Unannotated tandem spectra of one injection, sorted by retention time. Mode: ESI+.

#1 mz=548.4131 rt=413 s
#mass,I
59.9836,24
97.0675,36
120.9675,28
123.0538,22
124.9955,23
133.0891,26
144.0039,28
144.1066,28
174.1071,22
184.0739,52
185.0710,24
218.1389,23
221.1240,23
225.1108,24
236.1488,100
237.1515,38
247.2017,25
256.2950,26
270.3044,27
275.1554,30
291.2378,36
292.2372,29
358.8215,23
373.1222,22
410.8344,24
470.1565,25
532.4070,29
532.7791,33

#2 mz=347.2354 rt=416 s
#mass,I
95.0871,35
97.0653,33
105.0674,100
109.1042,35
117.0697,37
123.1136,37
133.1023,32
145.1024,32
147.1181,34
159.1172,37
167.0771,45
173.1312,33
177.9914,34
179.1385,95
185.0896,35
186.0087,32
199.1093,36
207.0966,41
209.1352,37
211.1479,37
216.1002,34
227.1905,35
252.1910,42
272.0667,35
293.2140,32
307.1969,38
336.2165,35
345.2358,38

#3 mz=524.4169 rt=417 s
#mass,I
95.0873,11
119.0921,13
121.0616,12
125.0934,12
129.0533,12
137.1271,13
148.1194,12
183.0619,11
236.1490,100
237.1459,20
239.1647,13
270.3136,22
275.1982,13
306.8556,12
313.0860,13
341.3065,42
342.3017,23
343.2570,12
351.2892,13
365.1339,17
389.8921,13
419.3145,12
435.3007,12
496.3581,13
506.3877,29
507.3892,16
508.4063,23
522.2647,14

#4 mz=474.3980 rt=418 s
#mass,I
107.0784,12
121.0987,12
122.1127,22
123.0426,12
133.1001,13
141.1282,12
144.1041,22
159.8564,12
162.1090,12
176.9945,17
177.1217,15
189.0342,12
209.0116,12
236.1465,100
237.1510,13
238.1518,18
270.3133,14
279.0879,13
285.1790,11
317.2091,13
331.1450,11
345.9650,12
385.3384,13
395.0809,12
399.9460,13
429.2957,12
431.2581,20
456.3710,47

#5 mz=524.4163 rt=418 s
#mass,I
97.0987,17
119.0833,21
136.1275,22
155.0105,19
161.0969,18
177.1614,17
181.1601,18
184.0692,34
185.0708,22
194.1084,17
195.0691,29
233.1908,19
236.1496,28
237.1465,28
264.2675,22
267.2660,20
270.3096,18
325.2747,17
339.1208,20
341.3044,100
342.3109,41
445.0129,17
449.1751,17
451.8789,17
489.3234,18
506.3786,24
515.0120,19
522.8284,23

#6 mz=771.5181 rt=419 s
#mass,I
115.0735,70
179.1618,67
197.1372,75
226.9478,100
267.1777,55
307.1892,71
321.2310,58
340.0781,68
368.9391,59
376.2694,64
377.1850,55
377.2573,71
378.2178,97
393.2790,57
419.1805,54
420.1920,65
426.2577,61
433.3094,71
480.9983,55
515.3146,57
522.2370,59
576.7664,59
680.2312,58
686.2557,58
710.4391,67
711.1448,55
753.3169,64
769.5350,59

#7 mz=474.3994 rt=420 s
#mass,I
96.0913,18
109.0606,16
121.0965,13
149.1093,14
154.0517,13
158.1198,13
169.0803,18
176.9813,15
178.9568,13
190.1221,15
200.9505,16
209.1095,14
236.1468,100
260.0170,16
263.0717,17
289.2639,16
300.1909,20
315.2166,16
333.1909,13
391.2095,14
405.1613,16
406.2397,19
412.3724,17
423.1741,16
431.2494,13
456.3639,25
457.3491,14
471.1879,14

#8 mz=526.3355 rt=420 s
#mass,I
98.9847,21
121.0626,19
128.0670,17
139.0739,16
155.0105,31
168.0080,16
184.0719,100
185.0750,17
188.9822,17
235.1249,18
236.1480,23
247.0874,18
267.2689,35
271.3287,16
287.1791,16
287.3233,16
292.1110,16
340.2910,16
341.3028,68
342.3144,28
355.3116,17
366.9729,16
389.3025,16
407.8661,20
423.8654,17
449.4832,23
470.7344,17
524.4001,29

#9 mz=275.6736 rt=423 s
#mass,I
72.9936,18
79.9700,16
105.0636,18
125.0000,23
133.0704,21
138.0666,23
140.1417,16
148.8301,23
149.0235,100
151.1115,20
163.0100,20
164.9189,16
165.0647,22
165.0928,17
181.0639,16
205.9100,24
212.0180,18
216.9412,26
217.1934,16
221.1240,19
226.1362,19
227.9175,18
229.0548,18
231.1773,20
232.9328,19
234.9566,24
257.9833,24
273.1763,21

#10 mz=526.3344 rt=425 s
#mass,I
71.0395,11
104.1077,14
104.1313,11
105.1106,11
119.0857,9
120.0913,11
123.1146,10
162.8653,10
173.0190,9
181.1069,10
184.0731,100
235.1192,10
249.1947,9
258.1128,14
267.2708,15
270.3134,20
271.3209,11
301.1332,10
315.1075,10
335.0433,9
341.3044,73
342.3074,9
343.3074,9
354.3052,15
404.3852,12
421.2844,10
506.3450,14
524.3750,15

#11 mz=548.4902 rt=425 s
#mass,I
104.1049,15
113.1368,8
121.0654,9
133.0808,8
146.9820,7
147.0798,8
149.0274,8
180.1065,7
209.1185,8
221.2366,11
236.1409,19
247.1660,8
250.9226,7
270.3141,100
271.3195,39
291.2279,9
301.1437,11
341.3051,15
341.8685,7
369.1539,9
404.8697,10
421.1741,8
437.1926,8
461.2702,13
463.2703,8
469.8116,9
487.2764,9
523.0024,8

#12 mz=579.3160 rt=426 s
#mass,I
90.0136,16
104.1059,15
109.9438,13
155.0114,14
180.1063,14
253.1405,16
270.3077,24
271.3150,30
282.3160,16
301.0676,13
301.1405,100
302.1418,33
303.1421,19
303.2056,15
305.1699,18
308.1609,19
337.9857,21
365.1604,13
380.8664,13
391.2491,13
419.1867,20
453.7724,20
479.2367,13
515.2969,18
556.4334,13
576.3448,19
577.3560,16
577.4218,17

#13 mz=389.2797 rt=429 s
#mass,I
95.0911,100
118.0604,75
119.0878,95
123.1200,64
127.1139,80
133.0864,64
134.0917,68
136.9299,68
138.9613,71
149.0170,77
197.0283,68
198.9832,64
213.9466,57
215.0368,86
233.1178,73
234.1494,61
237.0823,63
276.1267,68
277.0767,64
302.2809,80
310.8571,82
316.9967,93
319.1727,70
331.1814,80
331.2103,71
346.9062,73
363.2157,70
372.2613,70

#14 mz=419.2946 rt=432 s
#mass,I
112.0447,21
113.0583,20
127.0323,33
133.0978,19
142.0613,35
155.0653,47
161.1196,20
184.0028,21
193.0837,30
197.0980,23
199.0898,31
209.1207,20
222.1133,21
236.1483,19
252.9940,21
282.9214,20
288.1075,22
293.1335,100
333.1678,66
333.2307,20
334.1635,23
357.0700,22
359.1830,35
375.8756,25
393.3223,22
394.1990,22
410.4264,20
417.2921,27

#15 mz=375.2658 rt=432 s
#mass,I
101.0588,73
107.0855,68
109.0647,74
123.0757,64
132.0871,100
135.0822,53
137.0952,71
149.0922,74
191.9322,56
192.1445,68
194.9940,64
201.0407,64
203.1430,48
248.1020,66
249.1188,58
250.1093,58
261.1479,55
263.1265,53
263.1620,50
274.1126,64
277.0765,52
295.1976,68
298.2180,71
302.7065,47
320.8993,98
357.8790,76
360.3269,87
373.2212,47

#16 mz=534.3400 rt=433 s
#mass,I
104.1047,23
123.0404,25
137.0603,24
168.9483,22
184.0716,43
184.0973,24
207.9978,32
212.0004,27
215.0045,31
226.0461,22
247.1655,24
258.1172,22
268.1708,23
274.8315,25
281.1598,26
286.3094,23
309.2027,26
335.1190,23
335.2102,22
367.3099,23
428.7432,23
445.2546,23
447.2879,100
448.2919,49
460.7306,24
472.3117,22
499.7467,25
532.8287,29

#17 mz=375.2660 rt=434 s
#mass,I
109.0647,61
122.9786,69
123.0829,84
136.9321,66
143.0785,75
154.9448,64
179.9699,64
188.9083,62
220.9314,61
234.0243,61
239.1245,61
247.1248,58
249.9048,67
261.1447,78
278.1377,78
279.0978,66
295.1463,64
318.8987,64
331.2246,86
331.2521,81
335.2904,61
337.0968,66
337.2503,62
357.1941,100
362.9385,80
373.1581,59
373.2200,73
373.2684,59

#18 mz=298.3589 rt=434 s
#mass,I
105.0695,36
118.9238,34
123.0139,24
131.0825,33
133.1001,27
136.9294,100
137.9308,26
143.1737,29
154.9370,39
162.9209,39
166.1017,33
166.8696,36
175.1484,30
176.0135,25
184.1108,28
193.9559,30
196.9109,37
197.0533,37
204.9427,26
210.9671,36
214.1241,38
214.9229,29
217.1520,27
228.1186,32
229.2112,25
231.0863,30
254.1927,25
258.2771,33

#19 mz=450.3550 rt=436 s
#mass,I
117.0695,23
135.0147,24
136.0226,25
142.0846,21
151.0717,23
169.0824,27
179.9748,39
182.0593,49
206.0005,22
209.1290,43
218.9560,22
240.1189,21
240.9987,26
293.1792,22
317.0558,25
320.1893,23
325.1266,21
362.0508,25
377.2882,24
401.1797,21
405.2218,22
410.1673,21
415.2783,21
415.9437,21
429.2573,23
432.3204,100
433.3224,27
448.2682,21

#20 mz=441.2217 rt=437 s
#mass,I
136.9365,75
148.1819,76
165.0922,78
172.1267,84
179.1427,78
179.9989,82
194.0858,75
203.9632,78
209.1176,75
211.0880,90
217.1281,78
217.1486,76
217.1955,73
222.9887,82
225.1308,94
237.0386,75
272.8514,84
281.0457,75
283.1183,88
306.1124,100
328.8626,88
330.0295,80
365.2696,100
387.3169,82
391.2439,86
392.2918,71
415.2379,100
422.3986,86

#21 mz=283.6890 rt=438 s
#mass,I
104.1149,73
121.0966,65
125.0956,61
127.1116,56
131.0871,58
136.9346,100
155.0539,69
156.8609,59
162.9540,62
171.0817,56
173.0397,96
177.1217,56
182.0051,85
184.0758,76
184.1190,56
192.1281,73
193.1032,56
195.1151,58
196.9808,80
207.1224,61
210.9730,80
214.9609,68
222.9924,72
235.0181,63
236.9811,61
241.0057,68
252.0017,75
265.2229,63

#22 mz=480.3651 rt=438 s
#mass,I
104.1068,10
127.1094,10
133.0703,17
136.0184,14
184.0726,11
185.0763,11
191.1032,12
231.2165,13
231.8858,12
232.1557,12
237.0986,10
281.0432,13
282.3093,13
283.1727,11
286.1480,11
308.3308,100
309.3344,16
324.0699,14
326.3414,13
328.1457,13
339.2785,11
340.1810,11
358.1693,11
387.2084,11
393.2278,10
477.3008,14
478.2828,11
478.3122,10

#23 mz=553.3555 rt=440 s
#mass,I
103.1302,40
104.1041,100
133.0657,50
135.1216,48
161.9671,51
167.1088,40
172.8826,49
184.0735,65
195.1286,50
201.0832,41
217.0788,40
227.1277,48
236.1392,42
237.1630,62
240.1536,43
252.1312,43
260.0074,45
263.1234,43
322.6524,55
349.1710,41
367.3212,43
375.6559,46
389.2711,48
469.2668,83
470.2863,45
483.1309,44
551.3541,44
551.3842,80

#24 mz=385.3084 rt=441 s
#mass,I
99.0539,72
107.0855,74
133.0999,79
135.0820,100
142.0777,93
151.1478,81
165.0565,98
167.0108,86
188.1646,70
224.1317,63
245.0170,75
248.0264,67
276.1206,63
280.9192,68
282.3154,68
297.1599,63
299.1085,88
317.1732,75
326.9419,79
327.1975,88
331.2024,68
341.1758,67
347.2873,65
350.8237,65
353.8873,72
363.2414,67
383.2114,65
383.2698,70

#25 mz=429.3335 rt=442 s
#mass,I
107.0824,82
135.1144,69
140.1390,98
162.9435,73
183.0642,88
188.9490,100
189.1160,84
215.0334,71
227.1333,74
237.1093,76
241.0083,82
284.1778,86
291.1486,84
294.1210,69
300.8804,80
306.2973,98
312.2863,73
317.1980,86
324.3308,69
333.2048,73
347.2502,69
348.2895,82
369.1985,71
369.2323,69
373.2326,71
377.1998,76
390.9884,94
426.2406,78

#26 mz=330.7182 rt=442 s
#mass,I
91.0549,47
104.1046,34
105.0672,39
132.9851,38
151.1111,35
162.0530,45
172.9478,37
184.0659,43
192.9535,36
210.8540,50
210.9681,36
224.1228,36
233.0841,36
239.1641,43
249.0807,65
263.9080,36
274.7915,56
277.0463,35
284.1755,65
287.3101,100
289.1544,45
292.6857,38
293.1285,43
296.0557,41
298.1935,36
316.1284,39
320.1185,54
329.1930,92

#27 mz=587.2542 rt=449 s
#mass,I
137.0907,71
171.1051,76
173.1340,100
177.1112,81
237.1467,84
247.1376,76
252.8904,78
262.1572,91
289.2099,88
306.3049,72
309.1995,79
310.1802,84
311.2714,72
315.9274,91
345.2483,78
352.7021,93
363.8153,72
374.2898,74
386.1635,95
404.2567,76
420.7040,76
427.7921,78
459.0365,78
467.8372,78
519.4801,72
583.8821,81
585.3542,76
585.3856,72

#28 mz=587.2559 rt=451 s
#mass,I
147.0747,44
235.1376,53
263.1878,38
270.0744,43
288.3201,43
305.2083,43
306.3151,46
307.1133,50
309.1572,39
317.1913,40
322.1413,43
333.1980,40
342.9469,44
364.1453,40
371.2171,39
372.2802,38
374.3031,100
415.2023,42
446.2859,44
460.7690,51
471.3649,43
481.1858,45
484.2266,48
543.3460,43
562.3549,41
562.8458,39
584.3320,42
584.3880,41

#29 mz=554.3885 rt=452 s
#mass,I
109.1040,62
111.8950,68
113.1047,70
121.1028,73
150.0632,62
159.1221,79
181.1223,100
185.1300,65
189.0584,62
189.9681,63
201.1081,83
211.1506,62
214.1616,62
223.1506,70
229.0842,69
237.1604,73
250.1687,73
297.1610,63
317.1940,62
334.1609,73
339.2411,72
344.1823,65
350.8795,66
351.1405,72
458.2936,66
489.2432,79
551.3417,82
552.3221,93

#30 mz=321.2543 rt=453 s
#mass,I
93.0622,62
101.0549,82
109.0232,82
136.9299,47
155.1010,100
160.0402,73
162.1369,60
172.0776,75
176.9681,64
177.0793,76
177.9624,89
184.9463,71
209.0750,67
212.9869,58
233.0876,89
261.1062,56
270.8471,58
273.9184,91
287.0240,84
306.1168,76
319.6528,71

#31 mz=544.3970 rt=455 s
#mass,I
104.1068,77
117.0872,17
155.0118,21
192.9512,18
203.1092,18
219.0953,21
230.0982,22
240.2834,19
265.1064,23
284.1315,22
331.2104,17
347.1139,17
374.2494,27
377.2278,17
381.1423,21
385.1746,19
388.2510,18
395.0575,19
412.2555,21
414.0801,18
452.2093,20
463.8550,19
485.3013,100
486.2948,33
486.3465,18
487.2993,24
511.3467,21
542.7622,19

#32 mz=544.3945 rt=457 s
#mass,I
98.9729,32
104.1059,45
105.1104,33
118.1210,34
119.0878,36
120.9652,42
135.9721,40
140.0686,38
143.0286,34
176.9894,35
207.1313,38
259.0232,55
262.9718,36
263.1203,33
291.1648,53
301.1328,33
311.1836,45
330.9786,33
368.9661,45
430.2864,35
445.1980,33
450.0111,35
451.4816,45
461.2524,36
485.3007,100
486.3051,40
486.3409,39
541.8352,34

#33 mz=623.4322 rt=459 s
#mass,I
123.0338,64
209.1152,74
241.1231,65
249.1535,77
267.1550,68
272.1227,82
279.1910,65
281.2167,71
293.1325,67
307.2391,59
310.2081,70
312.1919,100
318.1315,61
332.2651,62
395.1838,59
417.2450,65
451.1938,77
465.2790,62
469.2631,62
531.3423,64
549.3243,73
563.2665,73
591.3651,61
593.2009,62
605.2252,74
605.4013,59
620.4202,70
620.9210,68

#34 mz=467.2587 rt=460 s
#mass,I
97.0320,42
109.1050,43
121.1030,39
123.1176,46
125.0776,43
143.0855,40
145.0684,37
153.8170,37
173.0919,45
183.1236,42
185.0869,42
194.1277,40
197.0113,43
199.1144,45
212.0148,42
215.1241,37
221.1177,37
223.1289,48
237.1126,52
253.9420,41
343.2122,40
407.2067,38
409.2307,100
410.2430,46
449.2283,45
464.4702,61
465.2228,49
465.2853,53

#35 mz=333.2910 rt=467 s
#mass,I
104.1027,13
119.0464,14
123.0801,12
127.0038,13
133.1001,12
136.1159,12
136.9950,12
137.0929,16
152.0646,14
152.1014,16
159.0848,11
165.0895,12
169.0906,12
178.9514,13
191.0591,17
211.0018,12
215.0980,12
221.0349,11
224.1266,100
247.1061,14
250.1629,11
252.8710,13
257.8903,13
270.1988,11
272.2014,15
291.0608,12
331.2065,29
331.2717,11

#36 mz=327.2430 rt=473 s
#mass,I
91.0550,32
99.0895,36
104.9980,38
112.0867,37
120.0865,32
133.0981,100
145.1043,42
159.1172,40
161.1042,32
167.0674,44
169.0962,43
171.0397,35
187.0197,34
193.0503,35
198.8621,34
207.0821,34
207.1308,40
209.1264,44
216.1323,32
221.1057,43
230.0976,34
247.1402,35
256.0967,44
275.1183,34
281.1795,34
284.2953,34
288.0799,36
303.0109,33

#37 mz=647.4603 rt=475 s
#mass,I
147.0095,7
157.8170,8
200.1836,8
252.1342,7
271.0696,6
277.1460,8
291.1625,7
309.1466,7
319.2185,7
323.0778,8
327.2163,12
337.1324,7
342.7478,7
343.1929,100
344.1939,22
348.1822,7
361.2044,46
362.2043,16
364.2325,7
376.2499,7
419.3289,7
520.5296,7
535.3217,8
549.1979,7
612.8983,7
622.3845,7
644.3181,8
645.4882,10

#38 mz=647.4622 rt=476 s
#mass,I
97.0635,12
120.9893,14
175.1117,15
193.1393,12
194.8136,16
232.1376,17
252.1629,15
295.1569,11
307.1486,11
311.1415,12
315.1708,15
319.1656,13
327.2187,20
333.2020,11
342.4204,15
343.1927,100
344.1977,69
344.2534,12
345.2018,33
349.2122,26
359.7117,13
361.2000,43
362.2049,33
417.2534,12
432.3284,13
580.1801,12
583.3101,15
643.3644,12

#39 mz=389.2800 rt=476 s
#mass,I
93.0680,19
117.0678,27
119.0834,22
135.8584,23
137.1373,25
141.0527,23
145.1022,21
147.0555,24
149.0219,22
161.1351,20
167.0292,20
167.0524,18
188.9522,29
193.0519,24
196.1410,20
205.0507,22
261.9239,23
307.0160,22
329.2067,20
333.1984,21
343.1951,100
344.1934,60
347.1918,21
361.2047,21
362.2119,25
367.1066,19
374.1531,22
387.2242,20

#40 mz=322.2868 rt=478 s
#mass,I
105.0705,79
107.0907,72
111.0905,72
121.0967,84
137.0582,51
137.0931,91
160.1260,68
165.9994,60
169.0547,81
176.0296,67
182.9301,91
186.0145,81
197.0984,86
200.1474,79
202.0130,11
209.1184,81
240.0614,63
267.1944,86
275.1554,70
279.0817,77
307.1174,100
307.1871,91
320.2192,46

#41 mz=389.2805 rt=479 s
#mass,I
109.0982,26
130.1569,22
131.0030,24
133.1003,21
137.0558,21
158.0474,22
163.0253,22
163.1168,29
183.0836,29
193.0831,30
193.2113,23
207.0627,20
209.0522,22
219.8650,21
228.0469,22
235.0947,22
237.1714,20
243.9970,22
265.1227,22
304.1562,22
327.1517,20
339.3779,23
341.1916,21
343.1942,100
351.2163,23
361.2018,24
387.2346,22
387.3851,22

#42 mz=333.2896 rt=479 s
#mass,I
109.0670,20
111.9817,25
121.0967,20
132.0919,19
142.9978,24
151.0039,23
152.1090,25
164.1072,25
165.0647,25
179.0742,21
194.0782,32
204.9003,19
211.0599,23
224.1263,100
229.1392,22
231.1139,22
242.1506,24
249.0690,29
257.1305,19
258.8857,19
263.1366,19
275.1577,26
288.1517,28
292.2407,28
316.1718,29
320.2299,21
330.3165,21
331.1909,20

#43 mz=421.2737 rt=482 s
#mass,I
100.0830,36
107.0467,29
123.0385,44
123.0827,30
127.0378,32
137.0583,36
149.0950,29
153.0558,100
165.9585,33
171.0638,63
171.1367,29
210.8809,29
223.0552,33
233.1002,30
249.1131,51
255.0699,38
268.0966,30
278.1848,35
278.7628,41
281.0237,29
289.2036,33
294.1358,32
295.1812,49
306.9014,32
321.2068,29
347.2479,30
365.1344,31
419.3034,60

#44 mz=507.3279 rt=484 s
#mass,I
110.0358,32
123.0805,35
126.0706,30
137.0910,35
137.1073,32
149.1340,35
153.0878,30
162.9780,79
163.0840,33
165.0931,34
197.0766,32
199.0904,34
201.1062,37
205.0858,32
317.1817,35
333.2826,31
335.1516,50
343.1942,33
347.2629,32
355.6658,35
392.1993,51
429.2761,32
446.3178,31
489.2904,82
504.3228,46
505.2843,47
505.3365,100
507.3266,59

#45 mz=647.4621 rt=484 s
#mass,I
107.0868,3
109.0711,3
141.0716,4
159.1026,4
171.1131,3
179.0768,3
195.0665,3
253.8378,3
284.1585,4
286.1482,3
327.2167,12
328.2225,6
329.2184,3
333.2770,6
343.1933,100
344.1955,23
345.1919,5
345.2259,4
347.1845,6
349.2328,5
361.2036,19
362.2147,11
376.3185,4
387.2870,3
423.2679,5
436.3314,4
451.2577,4
522.5135,3

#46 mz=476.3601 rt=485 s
#mass,I
95.0815,18
101.0590,24
111.0799,19
121.1032,24
122.0975,21
125.0645,20
131.0667,18
133.1095,20
152.1605,19
177.1669,21
191.1804,20
193.0840,17
207.1342,27
222.0870,20
232.1043,19
264.1578,18
269.2447,20
304.2811,17
305.2443,54
307.1871,19
325.1782,17
343.1978,100
344.1994,41
347.1771,19
361.2074,39
376.1270,17
393.3071,20
474.3989,35

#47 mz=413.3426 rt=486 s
#mass,I
74.8863,63
121.0658,74
137.0952,80
139.0104,87
149.1359,87
153.0527,91
165.0465,82
165.1053,83
171.1414,65
177.0738,93
201.0858,87
220.2218,93
222.9059,85
229.1628,63
231.9371,74
239.9345,94
241.1631,78
252.9691,72
262.9520,74
267.1190,100
269.1298,69
279.1209,76
328.2211,83
341.2350,89
343.1864,78
349.2099,63
369.2036,82
371.2196,93

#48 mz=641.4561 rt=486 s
#mass,I
99.0876,66
123.0779,52
124.0824,55
144.0729,100
149.0800,64
186.1254,47
273.1848,54
276.9140,44
277.1673,66
288.1848,60
315.2657,46
341.1394,56
347.1616,43
376.3149,50
380.1786,80
407.2484,67
447.2996,44
478.9572,49
519.3932,52
526.1602,47
527.3616,43
582.2328,59
585.4598,44
619.8892,56
623.0996,53
638.4266,62
639.4083,97
639.4427,51

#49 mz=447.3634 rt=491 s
#mass,I
124.1177,48
131.0891,51
133.0975,44
149.1333,41
153.0968,40
219.0976,38
258.1327,52
263.0969,47
286.1439,41
292.2260,46
298.1968,40
317.2333,42
319.2251,36
334.2773,38
335.1257,64
336.2379,38
346.2790,50
349.2409,52
351.2093,56
383.2190,41
387.1291,39
389.1838,44
393.3492,42
403.3026,50
415.2908,51
431.3014,66
444.4646,42
445.3166,100

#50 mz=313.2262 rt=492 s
#mass,I
89.9812,30
95.0501,30
99.0446,39
105.0693,39
109.0645,25
109.0978,40
109.9226,35
113.9890,37
115.0775,48
118.8747,40
120.0886,39
127.0400,100
139.0055,34
142.9877,33
149.1333,40
154.0440,29
181.0580,48
183.0964,36
185.1219,31
186.9216,39
222.1070,46
237.0694,32
249.0712,15
251.0919,37
257.0689,12
270.2768,28
301.2291,39
311.1160,27

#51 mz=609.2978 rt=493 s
#mass,I
127.0711,52
135.0475,57
161.1348,59
165.0900,57
169.1010,63
253.1054,61
261.1479,60
291.1917,61
300.1942,68
305.1702,57
331.2535,65
331.2898,56
335.2248,53
357.2355,69
376.1729,60
376.9685,55
378.3145,55
419.2470,55
423.7424,64
477.3036,65
532.2303,55
532.2609,61
549.2563,67
568.3022,69
571.1587,56
591.2542,100
592.2412,53
607.3899,69

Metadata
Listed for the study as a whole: Acropora, Porites
MS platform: maXis
Preparation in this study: Tissue discs extracted in 70% methanol/30% water; Bruker maXis qTOF, water-acetonitrile gradient with 0.1% formic acid, 0.5 ml/min, positive mode data-dependent MS/MS.
Setting: Starbuck island
Material: coral or algae tissue disc
Method: maXis qTOF positive mode
Extract: 70% methanol
Transect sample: C
Title: Southern Line Islands Coral Interactions metabolome
